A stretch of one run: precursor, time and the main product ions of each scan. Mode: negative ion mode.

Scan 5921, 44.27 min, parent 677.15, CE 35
630.83;5, 556.03;10, 554.93;27, 515.98;27, 514.95;100

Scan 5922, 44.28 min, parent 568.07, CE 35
545.17;5, 544.20;4, 522.84;4, 521.93;7, 521.02;8, 500.62;7, 498.79;7, 348.86;7, 347.90;100, 304.01;16, 207.05;26

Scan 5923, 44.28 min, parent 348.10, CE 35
305.07;19, 304.04;98, 290.87;26, 207.95;11, 206.96;100

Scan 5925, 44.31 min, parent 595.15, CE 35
526.82;4, 324.06;5, 323.04;20, 272.09;12, 270.99;100

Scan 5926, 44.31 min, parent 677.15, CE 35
657.31;6, 557.03;4, 556.01;13, 554.95;47, 516.08;24, 515.01;100, 404.10;4, 270.99;6

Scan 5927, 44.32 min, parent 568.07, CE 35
544.31;6, 510.82;6, 499.56;4, 347.82;100, 304.12;14, 207.11;18

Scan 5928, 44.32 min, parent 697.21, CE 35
653.97;26, 653.05;100, 651.91;10, 640.84;26, 639.98;22, 638.59;20, 627.74;13, 626.56;12, 620.00;15, 619.02;53, 601.44;11, 600.46;28, 599.29;86, 593.89;23, 592.98;68, 582.03;12, 555.09;12, 541.25;14, 537.73;17, 425.93;18, 347.89;40, 207.07;20

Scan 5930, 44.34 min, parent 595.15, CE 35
526.69;5, 323.07;17, 272.12;15, 270.97;100

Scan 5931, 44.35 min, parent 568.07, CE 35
524.92;4, 522.92;7, 522.02;5, 521.21;5, 499.52;5, 348.87;6, 347.81;100, 304.12;22, 218.88;6, 206.96;23

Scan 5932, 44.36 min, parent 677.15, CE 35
658.10;7, 657.12;9, 643.19;4, 630.95;7, 608.55;5, 557.16;6, 556.09;37, 555.04;93, 553.14;6, 552.09;12, 516.11;28, 514.99;100, 496.95;5, 405.01;4, 403.88;12, 306.15;5, 283.00;7, 270.98;7

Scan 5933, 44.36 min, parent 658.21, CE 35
599.27;100, 386.09;13, 306.01;6

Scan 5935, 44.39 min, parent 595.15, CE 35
526.72;8, 323.05;20, 272.07;14, 271.02;100

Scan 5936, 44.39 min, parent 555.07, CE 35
538.00;15, 536.96;53, 512.08;28, 511.00;100, 510.09;8, 508.96;13, 507.77;8, 493.06;6, 476.86;16, 459.07;9, 433.14;9, 418.59;6, 365.02;6, 311.20;9, 310.22;23, 308.99;99, 283.14;9

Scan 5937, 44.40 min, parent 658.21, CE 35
599.33;100, 386.11;19, 306.13;7

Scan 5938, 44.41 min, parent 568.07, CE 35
522.75;8, 521.57;8, 500.39;10, 347.87;100, 304.08;21, 206.96;24

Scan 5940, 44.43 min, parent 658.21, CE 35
599.28;100, 589.91;4, 386.05;18, 306.01;7

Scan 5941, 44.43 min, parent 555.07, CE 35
538.01;13, 536.93;59, 512.02;27, 510.97;88, 508.93;8, 493.01;6, 477.07;11, 458.93;8, 433.16;6, 364.98;6, 350.03;8, 336.09;4, 311.06;9, 310.01;22, 308.99;100, 283.07;4, 270.98;6

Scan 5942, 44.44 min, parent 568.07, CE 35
521.82;4, 520.86;5, 500.84;5, 347.98;100, 304.11;14, 207.11;12

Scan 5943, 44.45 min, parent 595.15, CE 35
558.13;4, 548.74;5, 547.88;5, 527.90;6, 526.82;12, 525.98;9, 452.95;6, 451.99;4, 323.05;29, 303.89;6, 272.03;13, 271.04;100

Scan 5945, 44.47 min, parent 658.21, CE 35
599.30;100, 386.03;19, 305.98;5

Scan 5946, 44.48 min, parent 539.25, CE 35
495.08;100

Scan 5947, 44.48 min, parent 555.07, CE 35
537.92;10, 536.90;61, 512.13;17, 510.98;100, 508.90;7, 494.14;4, 493.05;9, 477.04;13, 459.00;6, 433.01;7, 418.78;5, 365.11;10, 311.16;15, 310.05;23, 308.99;98, 271.03;8, 189.91;7

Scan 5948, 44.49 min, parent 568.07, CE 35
500.63;4, 347.79;100, 304.15;10, 207.01;18

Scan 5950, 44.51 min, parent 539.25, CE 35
495.07;100, 494.46;7, 493.18;4

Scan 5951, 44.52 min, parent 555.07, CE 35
537.92;13, 536.89;41, 511.93;14, 510.96;82, 508.99;7, 493.05;7, 486.69;4, 477.01;11, 459.13;5, 433.19;6, 364.97;6, 310.94;10, 310.07;23, 308.98;100, 283.03;6, 190.11;7

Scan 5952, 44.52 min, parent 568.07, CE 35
545.07;7, 500.73;8, 498.86;5, 432.53;6, 416.41;6, 349.02;5, 347.84;100, 325.08;4, 304.05;8, 207.08;22

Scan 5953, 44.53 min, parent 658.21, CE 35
599.27;100, 385.99;8

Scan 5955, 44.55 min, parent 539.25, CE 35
495.10;100

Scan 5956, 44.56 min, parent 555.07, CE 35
538.09;16, 536.94;64, 511.89;28, 510.94;94, 509.04;12, 507.89;16, 493.02;10, 486.70;9, 477.00;11, 433.12;7, 426.28;5, 418.90;5, 365.03;6, 349.96;6, 311.13;5, 309.98;10, 309.00;100, 283.01;7, 271.31;6, 190.08;4

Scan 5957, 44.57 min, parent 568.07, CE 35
521.79;5, 500.60;4, 348.76;4, 347.81;100, 304.11;10, 207.02;21

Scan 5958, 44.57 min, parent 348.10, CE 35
305.00;19, 304.00;99, 290.90;27, 208.08;10, 206.98;100

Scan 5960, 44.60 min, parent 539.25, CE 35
495.05;100, 491.63;6

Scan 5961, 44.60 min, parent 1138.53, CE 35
1092.15;100, 1042.10;6

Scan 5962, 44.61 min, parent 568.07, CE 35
544.63;4, 521.81;8, 510.83;5, 347.81;100, 303.91;15, 207.08;17

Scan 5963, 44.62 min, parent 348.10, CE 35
305.01;16, 303.98;89, 290.85;30, 208.06;11, 207.00;100

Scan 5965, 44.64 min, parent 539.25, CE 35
496.36;8, 495.17;100, 494.42;10

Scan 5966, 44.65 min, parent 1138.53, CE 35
1092.99;4, 1092.19;100, 1042.32;4

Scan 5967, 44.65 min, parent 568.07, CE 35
545.17;5, 508.75;4, 347.90;100, 304.10;15, 218.95;6, 207.04;20

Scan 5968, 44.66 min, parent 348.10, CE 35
305.08;17, 304.06;100, 290.86;28, 208.07;11, 206.98;98

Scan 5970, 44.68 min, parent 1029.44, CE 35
985.13;100, 967.16;10, 966.54;5, 865.18;5, 822.91;10, 743.04;6, 742.07;5, 661.31;34, 643.00;8, 619.26;10, 322.77;6

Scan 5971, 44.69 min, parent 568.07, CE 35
498.96;5, 347.75;100, 304.09;18, 218.91;5, 207.02;21

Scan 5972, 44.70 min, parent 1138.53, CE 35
1092.23;100, 1042.10;9, 858.35;7, 857.32;5

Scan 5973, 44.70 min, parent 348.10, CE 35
305.00;19, 304.00;95, 292.86;6, 290.84;29, 208.02;12, 206.99;100

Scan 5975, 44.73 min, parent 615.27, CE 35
572.31;8, 571.11;100, 567.78;5, 306.07;12

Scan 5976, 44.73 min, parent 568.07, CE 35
521.93;8, 509.82;4, 509.02;4, 500.84;5, 348.84;5, 347.85;100, 324.37;5, 304.05;17, 207.07;23

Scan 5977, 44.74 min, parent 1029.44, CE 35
985.19;100, 984.58;7, 983.66;7, 981.90;9, 981.06;8, 967.08;16, 865.04;7, 843.41;5, 822.65;5, 762.86;5, 743.26;4, 661.30;52, 642.94;5, 619.05;7

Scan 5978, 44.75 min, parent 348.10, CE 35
305.00;17, 304.00;93, 290.83;27, 208.01;12, 207.02;100

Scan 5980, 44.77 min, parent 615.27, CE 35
572.14;13, 571.16;100, 567.76;5, 306.05;12

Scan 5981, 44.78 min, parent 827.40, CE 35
817.67;17, 802.73;13, 783.41;27, 782.36;30, 781.11;100, 780.20;36, 771.01;11, 769.90;39, 767.59;14, 766.77;34, 765.44;22, 758.70;22, 728.23;23, 715.87;15, 699.22;20, 691.53;10, 689.37;11, 684.86;16, 647.41;12, 635.39;14, 619.13;21, 495.74;11

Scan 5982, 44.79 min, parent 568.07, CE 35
544.17;4, 508.69;5, 499.08;8, 347.95;100, 347.35;10, 325.17;5, 304.14;25, 219.05;5, 206.99;22

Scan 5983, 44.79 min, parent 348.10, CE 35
305.04;18, 304.04;100, 290.85;31, 208.05;14, 206.94;95

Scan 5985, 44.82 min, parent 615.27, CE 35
572.29;11, 571.18;100, 306.02;9

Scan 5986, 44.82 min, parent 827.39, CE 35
808.90;30, 803.55;42, 793.49;14, 784.00;11, 782.66;16, 781.41;13, 780.77;100, 779.65;33, 775.45;11, 770.84;16, 769.82;31, 767.56;20, 766.70;33, 765.27;66, 760.69;19, 757.70;43, 736.80;15, 685.87;12, 573.80;19, 562.14;12, 553.38;16, 306.02;11

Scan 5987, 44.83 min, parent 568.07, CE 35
521.81;10, 509.00;5, 498.84;4, 347.90;100, 347.27;10, 304.14;8, 218.87;8, 207.03;28

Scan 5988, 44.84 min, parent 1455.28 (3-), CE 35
1434.28;100, 1433.12;51, 1432.12;32, 1429.39;31, 1428.46;37, 1427.58;76, 1426.60;52, 1423.47;35, 1422.71;33, 1421.84;26, 1419.34;16, 1418.62;20, 1417.40;26, 1416.42;46, 1415.61;20, 1413.44;22, 1412.66;18, 1411.74;18, 1410.79;16, 1407.94;17, 1406.43;14, 1401.67;24

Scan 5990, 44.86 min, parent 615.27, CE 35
572.15;7, 571.14;100, 305.98;7

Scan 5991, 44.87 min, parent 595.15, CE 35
526.81;5, 500.97;12, 449.05;5, 323.99;11, 322.97;100, 272.02;4, 270.98;27, 221.01;5

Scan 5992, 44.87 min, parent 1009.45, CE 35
963.26;100

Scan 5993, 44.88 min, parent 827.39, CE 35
808.09;35, 805.60;35, 803.92;21, 787.58;17, 781.93;21, 781.23;100, 779.90;58, 775.43;18, 769.92;50, 767.63;66, 766.43;32, 765.42;51, 760.25;55, 759.04;18, 757.70;53, 739.65;25, 733.46;26, 690.50;24, 637.78;20, 627.23;26, 489.35;18, 381.07;16

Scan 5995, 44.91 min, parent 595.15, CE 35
500.98;11, 449.06;5, 324.00;15, 323.00;100, 271.01;29, 221.02;6
